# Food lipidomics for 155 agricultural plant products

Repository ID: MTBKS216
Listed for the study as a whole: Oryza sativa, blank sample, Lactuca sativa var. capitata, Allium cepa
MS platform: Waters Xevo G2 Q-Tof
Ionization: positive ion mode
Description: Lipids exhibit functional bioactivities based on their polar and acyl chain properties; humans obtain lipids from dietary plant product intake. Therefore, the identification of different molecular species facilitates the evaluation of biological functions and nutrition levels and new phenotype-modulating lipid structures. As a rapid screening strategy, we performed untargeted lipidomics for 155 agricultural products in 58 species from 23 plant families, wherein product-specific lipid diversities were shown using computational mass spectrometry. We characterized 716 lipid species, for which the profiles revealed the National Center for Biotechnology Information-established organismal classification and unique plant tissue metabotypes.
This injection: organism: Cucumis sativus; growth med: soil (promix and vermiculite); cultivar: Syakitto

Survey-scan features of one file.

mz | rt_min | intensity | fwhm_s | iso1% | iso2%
908.529 | 8.35 | 3.5e2 | 2 | - | -
872.574 | 8.36 | 1.4e3 | 3 | - | -
183.149 | 8.36 | 7.0e2 | 7 | - | -
784.586 | 8.36 | 4.8e2 | 2 | - | -
808.714 | 8.36 | 3.8e2 | 3 | - | -
852.801 | 8.36 | 3.7e2 | 2 | - | -
902.787 | 8.36 | 4.8e2 | 4 | - | -
824.736 | 8.36 | 4.8e2 | 4 | - | -
782.558 | 8.36 | 4.0e2 | 4 | - | -
939.800 | 8.36 | 1.2e3 | 5 | - | -
838.789 | 8.36 | 6.2e2 | 4 | - | -
766.634 | 8.36 | 5.8e2 | 4 | - | -
873.749 | 8.36 | 5.4e2 | 2 | - | -
1065.893 | 8.36 | 4.8e2 | 2 | - | -
941.835 | 8.37 | 1.2e3 | 5 | - | -
834.759 | 8.37 | 9.2e2 | 1 | - | -
757.559 | 8.37 | 6.5e2 | 2 | - | -
798.771 | 8.37 | 5.9e2 | 2 | - | -
714.666 | 8.37 | 5.8e2 | 4 | - | -
705.636 | 8.37 | 5.7e2 | 4 | - | -
903.745 | 8.37 | 5.5e2 | 5 | - | -
758.537 | 8.37 | 5.0e2 | 2 | - | -
450.366 | 8.37 | 4.1e2 | 2 | - | -
688.481 | 8.37 | 1.3e3 | 2 | - | -
538.450 | 8.37 | 8.2e2 | 3 | - | -
778.534 | 8.37 | 7.7e2 | 1 | - | -
784.555 | 8.37 | 4.9e2 | 4 | - | -
671.463 | 8.37 | 4.3e2 | 5 | - | -
698.633 | 8.37 | 3.6e2 | 2 | - | -
939.814 | 8.38 | 1.5e3 | 5 | - | -
190.958 | 8.38 | 1.3e3 | 2 | - | -
992.854 | 8.38 | 9.1e2 | 3 | - | -
713.497 | 8.38 | 5.7e2 | 4 | - | -
392.291 | 8.38 | 3.9e2 | 3 | - | -
824.759 | 8.39 | 7.4e2 | 2 | - | -
1542.193 | 8.39 | 5.2e2 | 5 | - | -
713.647 | 8.39 | 5.2e2 | 2 | - | -
864.794 | 8.39 | 7.2e2 | 2 | - | -
693.436 | 8.39 | 6.8e2 | 2 | - | -
839.775 | 8.39 | 6.2e2 | 4 | - | -
